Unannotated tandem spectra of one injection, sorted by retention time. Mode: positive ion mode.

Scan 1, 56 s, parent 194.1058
82.9156:10 84.9397:8 107.0318:44 114.9540:10 122.9512:8 135.0295:100 168.9116:9 170.9497:8 172.9391:11 194.1091:7

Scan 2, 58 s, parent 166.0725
84.9398:100 91.0366:13 93.0528:7 98.9851:6 102.9518:11 103.0345:33 108.0343:7 120.0646:47 133.9612:7 138.9527:7

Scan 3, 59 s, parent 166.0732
84.9403:100 93.0525:16 100.9276:12 103.0359:21 120.0655:40 121.0674:20 122.0037:10 122.9502:11 132.0680:10 154.9508:10

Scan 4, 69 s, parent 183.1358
84.9421:12 97.9504:100 98.9582:11 113.9465:45 120.9322:14 120.9652:11 131.9608:16 140.9477:10 144.9788:11 157.9568:11

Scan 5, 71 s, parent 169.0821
84.9411:100 86.9442:10 88.8883:10 88.9325:8 103.0393:12 114.0090:11 114.9894:7 134.9267:11 136.9854:8 169.0846:11

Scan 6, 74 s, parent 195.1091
92.8800:7 98.0398:9 107.0317:64 108.0357:9 116.9119:7 126.9388:9 135.0287:100 136.0310:14 154.0599:11 168.9103:10

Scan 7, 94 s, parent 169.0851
80.9273:18 84.9405:100 85.9268:6 98.9426:7 99.9360:9 148.9613:6 151.0697:6 153.0509:7 158.9639:11 167.0448:7

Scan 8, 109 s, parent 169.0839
81.0254:9 81.0499:11 84.9405:100 85.9448:8 86.9399:11 98.9393:14 115.9537:14 124.9758:8 134.9246:25 143.9828:9

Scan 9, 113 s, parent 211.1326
84.0278:13 84.9403:100 87.0787:14 98.0377:13 125.0893:17 149.9275:11 158.9192:16 177.9236:11 184.1428:16 198.9516:13

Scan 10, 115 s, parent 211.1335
77.0173:12 84.9404:100 88.8889:15 97.0488:15 118.9266:11 138.1163:10 149.9219:13 155.1384:17 183.1304:11 199.9145:11

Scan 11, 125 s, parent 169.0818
78.9767:8 83.0543:6 84.9400:100 102.9533:12 108.0346:6 116.9689:11 121.0604:8 126.0377:7 138.0599:8 167.1102:10

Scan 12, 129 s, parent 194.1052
77.0190:6 80.0287:6 82.9139:9 84.9391:9 107.0307:60 135.0280:100 136.0308:9 152.9458:6 154.0621:6 194.1062:14

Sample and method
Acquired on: maXis
This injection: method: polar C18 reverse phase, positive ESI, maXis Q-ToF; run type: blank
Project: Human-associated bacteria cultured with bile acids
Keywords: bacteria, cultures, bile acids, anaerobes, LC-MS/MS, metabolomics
